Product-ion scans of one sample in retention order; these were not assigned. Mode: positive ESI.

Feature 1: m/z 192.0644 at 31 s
83.062:11 109.037:8 110.072:23 111.054:3 123.043:11 138.065:100 146.058:3 188.925:4

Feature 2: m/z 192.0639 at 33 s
83.062:3 109.044:3 110.071:31 123.041:12 138.065:100

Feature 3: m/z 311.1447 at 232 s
92.049:8 98.071:3 108.044:27 127.046:5 149.059:5 154.062:9 155.067:10 156.011:47 156.075:100 158.004:3 173.058:6 218.022:5 230.077:3 245.105:10

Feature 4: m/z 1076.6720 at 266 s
86.098:55 102.057:28 104.054:62 120.083:36 129.104:55 173.094:33 201.090:69 217.085:100 235.096:39 243.084:50 261.094:40 288.124:27 306.135:34 344.134:26 362.145:24 459.163:54 477.174:67 590.262:46

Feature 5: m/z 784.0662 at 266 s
84.046:10 84.083:37 86.098:64 102.056:25 104.055:36 110.073:10 120.082:77 129.104:100 131.083:11 159.079:11 173.094:18 201.090:16 201.126:34 217.085:47 229.121:10 245.081:10 257.201:12 330.173:10

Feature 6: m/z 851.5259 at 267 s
84.083:31 86.098:72 102.057:32 104.055:47 106.051:19 120.082:82 129.104:100 173.094:27 201.090:38 201.126:43 217.085:72 229.121:15 243.083:30 245.080:13 288.124:17 330.172:23 348.129:16 459.165:12

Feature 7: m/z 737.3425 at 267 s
84.046:20 84.083:37 86.098:61 102.056:30 104.055:31 110.073:14 120.083:92 129.104:100 160.081:11 171.079:11 173.094:20 201.090:17 201.126:33 217.085:45 240.138:11 245.082:15 257.201:15 330.173:12

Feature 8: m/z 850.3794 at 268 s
84.047:16 84.083:31 86.098:71 102.057:30 104.055:51 106.051:14 110.073:12 120.083:83 129.104:100 173.095:25 201.090:29 201.127:36 217.085:64 229.123:14 243.084:18 257.201:15 330.173:19 403.155:14

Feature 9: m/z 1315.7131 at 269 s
86.098:21 104.055:69 129.105:32 201.091:50 217.086:62 235.097:28 243.083:66 261.095:55 306.135:26 344.134:30 348.129:26 362.145:29 459.164:77 477.175:100 478.177:23 590.261:78 591.266:26 703.352:30

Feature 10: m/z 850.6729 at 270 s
84.046:17 84.083:37 86.099:74 102.056:24 104.055:57 110.073:14 120.083:85 129.104:100 171.078:13 173.094:22 201.091:34 201.127:35 205.104:14 217.086:66 229.122:19 243.083:24 288.125:14 330.173:21

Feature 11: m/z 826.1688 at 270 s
84.046:19 84.083:21 86.099:52 102.057:38 104.056:36 120.083:81 129.105:100 136.063:82 173.093:17 199.074:24 201.090:31 201.125:44 217.085:78 229.123:22 231.099:18 243.084:23 259.096:18 348.078:68

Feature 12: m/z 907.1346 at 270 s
84.083:26 86.099:77 102.057:33 104.055:58 106.051:20 120.083:67 129.104:100 173.095:38 201.091:46 201.127:41 217.086:96 229.122:26 243.084:36 261.095:23 330.172:27 348.131:18 459.165:23 477.176:28

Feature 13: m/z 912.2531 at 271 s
84.084:24 86.098:93 102.057:37 104.055:67 120.083:84 129.105:100 173.095:35 201.091:51 201.127:42 217.086:94 229.123:21 235.098:20 243.085:39 261.095:25 330.172:26 348.132:19 459.166:24 477.179:19

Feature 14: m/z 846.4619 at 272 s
84.083:38 86.099:83 102.057:35 104.055:63 106.052:22 120.083:100 129.104:97 173.095:33 201.091:44 201.127:46 217.086:84 229.123:27 243.085:31 257.202:17 288.125:20 330.174:26 348.131:21 403.157:21

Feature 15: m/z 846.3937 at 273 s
84.047:16 84.083:39 86.099:76 102.058:29 104.055:56 110.073:19 120.083:89 129.105:100 145.100:14 173.095:29 201.091:29 201.128:44 217.086:67 229.124:17 235.098:19 243.085:28 330.174:22 348.132:15

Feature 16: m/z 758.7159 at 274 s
70.068:13 72.083:17 84.083:26 86.099:56 110.074:100 120.083:58 129.105:78 131.084:13 136.078:14 155.085:23 159.082:12 185.169:30 187.148:16 201.128:10 213.164:14 226.122:18 553.321:12 654.376:24

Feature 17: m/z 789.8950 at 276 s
84.045:16 84.083:22 86.098:75 102.056:37 104.055:36 110.073:24 120.082:100 129.104:98 159.078:15 173.094:19 189.088:14 201.089:22 201.126:46 217.085:60 229.122:15 243.082:16 330.171:17 403.151:13

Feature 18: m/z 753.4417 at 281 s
70.067:23 72.083:26 84.046:38 84.083:35 86.098:57 101.072:18 102.056:22 110.073:69 120.082:66 129.104:100 130.067:16 136.077:59 159.093:41 183.152:15 201.125:20 213.090:17 217.137:16 443.269:25

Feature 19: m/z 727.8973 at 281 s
70.068:22 72.083:26 84.046:31 84.082:39 86.098:63 102.057:23 110.073:77 120.082:73 129.068:14 129.104:100 136.077:54 159.093:46 173.130:15 185.094:14 201.125:23 213.090:17 217.137:19 443.269:24

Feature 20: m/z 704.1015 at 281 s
70.067:23 72.083:21 84.046:31 84.083:35 86.098:54 101.072:16 102.056:21 110.073:59 120.082:66 129.104:100 130.066:15 136.077:60 159.093:44 183.151:14 201.126:16 213.090:13 217.136:14 443.268:23

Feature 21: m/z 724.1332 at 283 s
70.068:22 72.083:24 84.047:33 84.083:31 86.099:51 101.072:13 102.057:15 110.073:76 120.083:62 129.104:100 130.068:23 136.078:57 159.094:48 183.153:21 201.127:16 213.091:16 223.111:15 443.271:14

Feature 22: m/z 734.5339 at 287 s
70.068:25 72.083:9 84.046:23 84.083:32 86.098:45 102.056:15 110.073:72 120.083:72 129.104:100 130.067:27 132.083:10 136.078:60 143.120:12 159.094:57 183.152:22 200.143:9 211.148:11 223.111:24

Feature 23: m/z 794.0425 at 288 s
70.068:20 72.083:11 84.047:22 84.083:28 86.099:49 102.057:14 110.073:47 120.083:53 129.104:100 130.067:20 136.078:55 159.094:45 159.114:19 183.152:18 200.144:10 201.127:12 211.148:11 223.112:22

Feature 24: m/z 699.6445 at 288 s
70.068:22 72.084:15 84.047:22 84.083:32 86.099:38 102.057:18 110.073:64 120.082:65 129.104:100 130.067:23 132.083:10 136.078:42 143.120:10 159.094:53 159.115:16 183.151:14 211.147:12 223.113:21

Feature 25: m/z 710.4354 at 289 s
84.047:25 84.083:34 86.098:66 101.073:12 102.057:11 110.072:37 120.083:56 129.104:100 130.067:18 130.108:11 136.077:24 143.119:21 159.094:47 183.153:12 187.075:11 200.143:18 201.126:11 228.138:14

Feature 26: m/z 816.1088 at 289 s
70.067:20 72.084:12 84.046:29 84.083:36 86.098:49 101.072:16 102.057:14 110.073:47 120.083:52 129.104:100 130.067:21 136.078:57 143.120:16 159.094:54 183.151:19 200.143:14 201.128:12 223.111:19

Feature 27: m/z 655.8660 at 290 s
72.083:13 84.047:27 84.083:36 86.098:63 101.074:17 102.057:20 104.055:14 110.073:67 120.082:73 129.104:100 130.066:27 136.078:40 143.120:26 159.094:43 169.137:15 183.154:18 187.075:13 195.090:21

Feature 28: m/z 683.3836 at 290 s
70.068:15 72.083:15 84.046:23 84.082:36 86.098:50 101.072:20 102.056:17 110.073:50 120.083:76 129.105:100 130.067:26 132.083:12 136.077:31 143.120:16 159.094:52 200.143:13 223.111:12 240.139:11

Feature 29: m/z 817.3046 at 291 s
70.068:13 72.083:16 84.047:17 84.083:29 86.098:47 102.057:14 110.073:51 120.083:51 129.104:100 130.067:24 136.077:45 143.120:15 159.094:58 183.152:16 187.073:11 200.144:12 201.126:11 223.112:21

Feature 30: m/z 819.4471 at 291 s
70.068:21 72.083:14 84.046:23 84.083:21 86.099:46 102.057:14 110.073:61 120.083:55 129.104:100 130.067:25 136.078:46 143.120:19 159.094:57 183.152:19 200.143:11 201.127:11 213.091:11 223.111:23

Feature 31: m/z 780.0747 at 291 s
70.068:17 72.083:15 84.046:26 84.083:31 86.099:57 102.057:18 110.073:46 120.083:58 129.104:100 130.066:18 132.083:11 136.078:45 143.120:12 159.094:52 183.152:20 201.127:13 223.109:13 228.137:11

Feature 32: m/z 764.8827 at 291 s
70.067:19 72.084:14 84.046:22 84.083:28 86.099:59 101.073:11 102.057:19 110.073:46 120.082:51 129.104:100 130.068:20 132.082:12 136.077:57 159.094:39 183.152:13 201.125:12 223.111:17 443.268:13

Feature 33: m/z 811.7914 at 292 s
70.067:15 72.083:13 84.046:23 84.083:25 86.098:66 101.073:13 102.057:15 110.073:34 120.082:57 129.104:100 130.067:21 136.078:41 143.120:23 159.094:51 183.152:15 186.127:11 200.142:15 201.128:12

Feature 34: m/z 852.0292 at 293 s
70.067:12 84.047:16 84.083:27 86.098:58 101.073:16 104.054:15 110.073:37 120.082:54 129.104:100 130.067:15 136.078:40 143.120:33 159.094:52 171.115:14 187.075:16 200.142:16 201.125:16 228.139:13

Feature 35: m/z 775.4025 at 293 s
70.068:19 72.083:16 84.046:30 84.083:31 86.098:67 101.073:15 102.057:13 110.073:50 120.082:68 129.104:100 130.067:22 136.077:43 143.120:26 159.094:52 169.135:12 183.152:20 201.127:14 223.110:16

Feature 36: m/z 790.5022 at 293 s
70.067:15 72.083:15 84.047:23 84.083:30 86.098:57 101.073:14 102.057:19 104.055:15 110.073:38 120.083:64 129.104:100 130.067:19 136.077:41 143.119:13 159.094:39 201.126:20 217.085:17 223.111:16

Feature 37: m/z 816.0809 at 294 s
70.067:19 72.083:16 84.047:17 84.083:32 86.098:73 101.073:11 102.057:15 104.055:12 110.073:38 120.082:69 129.104:100 130.067:18 136.078:49 143.120:20 159.094:57 171.115:12 183.153:17 201.128:15

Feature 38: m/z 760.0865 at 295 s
70.067:16 72.083:15 84.046:13 84.083:27 86.098:76 104.055:13 110.072:25 120.083:87 129.104:100 130.068:18 136.078:42 143.121:17 159.094:47 169.136:21 173.131:14 201.127:25 212.106:14 213.091:15

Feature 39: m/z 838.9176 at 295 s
70.067:21 72.084:22 84.046:20 84.083:38 86.099:83 104.055:15 110.073:36 120.083:95 129.104:100 130.066:18 136.077:47 143.120:17 159.094:57 169.136:22 197.132:15 201.127:24 212.106:18 213.091:17

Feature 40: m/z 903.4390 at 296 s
70.068:26 84.046:16 84.082:29 86.098:87 110.073:17 120.082:82 129.104:100 130.068:21 136.078:42 143.119:21 159.094:59 169.136:25 171.115:15 185.168:16 197.132:19 201.127:25 212.106:17 213.090:23

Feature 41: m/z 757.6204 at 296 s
70.067:21 72.083:22 84.046:17 84.083:32 86.098:72 102.056:12 104.055:14 110.073:30 120.083:81 129.104:100 130.067:20 136.077:45 143.120:15 159.094:49 169.136:22 173.131:14 197.133:13 201.127:23

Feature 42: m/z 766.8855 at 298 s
70.068:15 72.083:17 84.046:24 84.083:42 86.099:74 101.072:15 102.057:16 110.073:37 120.082:77 129.104:100 130.067:25 136.078:49 143.120:14 159.094:55 169.135:16 171.115:14 197.132:13 201.127:25

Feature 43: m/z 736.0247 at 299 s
70.068:24 84.047:21 84.083:39 86.098:53 102.057:16 110.073:41 120.082:50 129.104:100 130.067:38 132.082:17 136.077:44 159.094:91 160.097:12 171.116:13 183.151:18 211.148:12 231.127:15 244.098:10

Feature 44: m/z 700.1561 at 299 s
70.068:21 84.047:24 84.083:32 86.099:53 101.072:11 102.057:15 110.073:36 120.083:43 129.104:94 130.067:38 132.083:22 136.078:48 159.094:100 183.152:16 187.087:10 211.148:10 215.143:13 231.128:18

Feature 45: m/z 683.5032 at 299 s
70.067:21 72.083:10 84.046:22 84.083:34 86.098:50 102.057:14 104.054:12 110.073:38 120.083:47 129.104:100 130.067:43 132.082:23 136.078:48 159.094:94 160.097:11 183.152:16 215.143:13 231.126:16

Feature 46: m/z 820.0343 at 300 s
70.068:22 84.047:19 84.083:29 86.098:57 101.072:12 102.056:13 110.073:35 120.082:42 129.104:100 130.067:33 132.081:12 136.078:36 159.094:82 183.152:22 211.147:19 231.126:15 256.134:14 341.225:15

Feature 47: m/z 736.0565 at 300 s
70.067:24 84.047:24 84.083:36 86.098:55 102.057:20 110.073:41 120.082:52 129.104:100 130.067:37 132.082:15 136.078:53 159.094:88 160.097:13 171.115:13 183.152:22 211.147:16 215.142:13 231.127:17

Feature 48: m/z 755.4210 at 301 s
70.068:17 84.047:22 84.083:31 86.099:57 102.057:16 110.073:36 120.082:44 129.104:100 130.067:28 132.082:13 136.078:41 159.094:85 160.097:11 171.116:10 183.152:21 201.126:11 211.148:11 215.142:12

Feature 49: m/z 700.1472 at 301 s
70.068:22 84.047:20 84.083:36 86.098:57 102.057:17 110.073:44 120.082:49 129.104:97 130.067:45 132.082:19 136.077:56 159.094:100 160.097:12 171.115:11 183.152:14 211.148:14 215.142:15 231.128:18

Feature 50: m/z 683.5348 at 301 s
70.068:25 84.047:22 84.083:36 86.098:58 102.057:17 110.073:33 120.083:48 129.104:100 130.067:40 132.083:20 136.078:53 159.094:96 160.097:14 171.115:11 183.152:17 200.142:11 215.144:14 231.127:16

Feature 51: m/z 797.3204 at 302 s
70.068:22 72.083:11 84.046:23 84.083:31 86.099:56 102.057:14 104.055:10 110.073:36 120.082:48 129.104:100 130.067:25 132.082:15 136.078:42 159.094:74 183.152:19 211.148:14 231.128:12 256.134:14

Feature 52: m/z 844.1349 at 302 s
70.067:18 84.046:25 84.083:32 86.098:58 102.057:20 104.055:20 110.073:29 120.083:54 129.104:100 130.067:24 136.077:28 159.094:81 173.094:14 183.152:17 201.126:18 211.149:16 217.086:18 231.126:14

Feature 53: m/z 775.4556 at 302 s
70.067:21 84.046:23 84.083:27 86.098:56 101.073:13 102.057:18 110.073:43 120.082:54 129.104:100 130.067:25 132.083:16 136.078:48 143.121:11 159.094:83 183.152:21 226.123:11 231.127:14 244.099:11

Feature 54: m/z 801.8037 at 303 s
70.068:21 84.047:28 84.083:39 86.098:58 101.073:16 102.057:18 110.073:37 120.082:61 129.104:100 130.067:29 132.083:18 136.078:43 143.119:15 159.093:85 183.151:14 197.130:13 211.147:15 231.127:14

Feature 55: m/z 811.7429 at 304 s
70.067:24 72.083:21 84.046:21 84.083:41 86.098:65 101.073:16 102.056:13 110.073:47 120.082:70 129.103:100 130.066:24 136.077:45 143.120:14 159.094:55 171.116:16 183.152:17 201.125:19 211.148:15

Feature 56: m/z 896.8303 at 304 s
70.068:20 84.046:13 84.083:30 86.098:64 101.074:16 110.073:23 120.082:49 129.103:100 130.067:16 136.078:34 143.119:14 159.094:57 183.152:18 201.126:14 211.147:13 228.138:13 256.134:14 341.224:11

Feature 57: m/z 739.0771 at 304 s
70.068:21 72.083:13 84.046:23 84.083:31 86.099:56 102.057:14 110.073:38 120.083:60 129.104:100 130.067:24 132.082:14 136.078:36 159.094:85 183.151:19 201.126:12 211.146:12 215.141:14 231.126:13

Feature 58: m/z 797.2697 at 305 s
70.068:23 72.083:15 84.047:20 84.082:46 86.098:78 101.072:12 102.057:20 110.073:48 120.082:57 129.104:100 130.067:27 136.078:56 143.120:11 159.094:68 183.151:20 200.142:12 201.126:13 211.145:12

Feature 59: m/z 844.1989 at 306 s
72.083:13 84.047:20 84.083:17 86.098:61 102.056:19 104.054:22 110.074:30 120.082:52 129.104:100 130.066:27 136.076:24 159.093:65 173.094:12 201.126:18 211.146:11 217.086:16 226.123:10 256.134:16

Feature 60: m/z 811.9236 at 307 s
70.067:22 72.083:15 84.047:19 84.083:32 86.099:69 101.073:11 102.056:14 104.055:11 110.073:40 120.082:57 129.104:100 130.067:21 136.077:50 143.119:14 159.093:42 183.150:16 201.127:17 226.123:11

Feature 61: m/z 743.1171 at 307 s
70.067:21 72.082:21 84.046:31 84.083:44 86.098:72 102.056:35 110.073:57 120.082:78 129.104:100 130.068:24 136.077:58 143.119:20 159.094:75 201.126:21 211.146:14 226.122:14 228.136:17 231.125:16

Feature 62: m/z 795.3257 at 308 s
70.067:25 72.083:13 84.046:21 84.083:38 86.098:54 101.072:16 102.056:17 110.072:44 120.082:63 129.104:100 130.067:26 136.077:45 143.120:11 159.093:50 169.136:11 183.150:18 211.147:16 244.134:11

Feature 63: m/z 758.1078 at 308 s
70.067:24 72.083:16 84.047:28 84.083:28 86.098:63 101.072:14 102.056:16 110.073:45 120.082:55 129.104:100 130.067:29 132.083:12 136.077:56 159.093:75 171.114:14 183.151:16 211.148:14 231.125:11

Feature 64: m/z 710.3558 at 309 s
70.067:13 72.084:13 84.046:29 84.082:32 86.098:61 102.058:17 110.073:57 120.083:91 121.086:14 129.103:100 130.067:44 132.083:13 136.078:39 143.120:13 159.094:91 173.130:13 201.126:14 226.124:13

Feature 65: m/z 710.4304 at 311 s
70.068:17 84.047:36 84.083:44 86.099:65 102.056:20 110.073:67 120.082:86 129.104:100 130.067:16 132.084:21 136.078:41 143.119:15 159.094:63 173.133:21 183.151:16 201.125:18 231.127:16 240.136:15

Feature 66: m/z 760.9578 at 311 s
70.068:13 72.083:20 84.083:32 86.098:61 102.057:19 104.055:13 110.073:56 120.082:66 129.104:100 130.068:26 136.077:39 159.094:79 183.152:20 197.131:13 201.125:28 211.147:15 231.126:16 240.135:17

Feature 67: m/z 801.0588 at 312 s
70.067:16 72.083:19 84.047:30 84.082:32 86.098:52 101.072:15 102.057:15 110.073:51 120.082:57 129.104:100 130.067:21 136.078:51 159.093:65 169.135:14 171.115:12 183.150:22 211.150:12 226.120:12

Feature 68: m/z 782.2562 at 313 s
70.067:16 72.082:17 84.047:28 84.082:37 86.099:81 110.073:34 120.082:62 121.085:17 129.104:100 130.068:32 136.077:60 143.119:24 157.099:18 159.093:67 169.135:17 183.149:23 201.126:24 211.145:16

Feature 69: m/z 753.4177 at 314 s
70.067:25 72.083:14 84.046:26 84.083:40 86.098:52 102.057:18 110.073:58 120.082:63 129.104:100 130.065:24 136.078:55 159.094:76 169.135:14 183.152:18 201.121:11 211.146:11 213.091:11 223.111:16

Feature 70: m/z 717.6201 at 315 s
70.067:28 72.083:16 84.046:18 84.083:43 86.099:51 101.073:16 102.058:22 110.073:55 120.082:58 129.104:100 130.066:29 136.077:46 159.094:74 160.097:12 183.152:16 213.088:17 231.127:13 242.190:14

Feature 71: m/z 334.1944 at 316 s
97.066:6 105.035:27 106.039:5 123.079:5 149.061:100 150.066:14

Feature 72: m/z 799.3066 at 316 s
70.068:32 72.083:27 84.046:23 84.083:45 86.098:64 101.074:15 104.054:16 110.073:58 120.082:100 129.104:96 130.066:27 136.077:61 159.093:75 173.130:17 183.153:21 200.142:14 201.126:25 211.145:16

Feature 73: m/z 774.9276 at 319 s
70.067:14 72.083:16 84.046:30 84.083:41 86.098:65 101.072:15 102.057:19 110.073:45 120.082:69 129.104:100 130.067:30 136.077:42 159.094:61 183.152:16 200.144:15 201.125:13 223.110:13 226.122:12

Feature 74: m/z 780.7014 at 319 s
70.068:26 72.083:12 84.046:19 84.083:36 86.098:57 102.056:21 110.072:35 120.082:72 129.104:100 130.066:26 136.077:36 157.097:13 159.094:63 167.084:13 171.115:14 201.126:18 226.120:13 443.272:14

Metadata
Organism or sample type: Rattus sp.
Instrument: maXis
Preparation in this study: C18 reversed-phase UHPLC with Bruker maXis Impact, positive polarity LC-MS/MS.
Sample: material: pelvic floor muscle
Project: Rat Pelvic Floor Muscles Test Dataset Upload 2
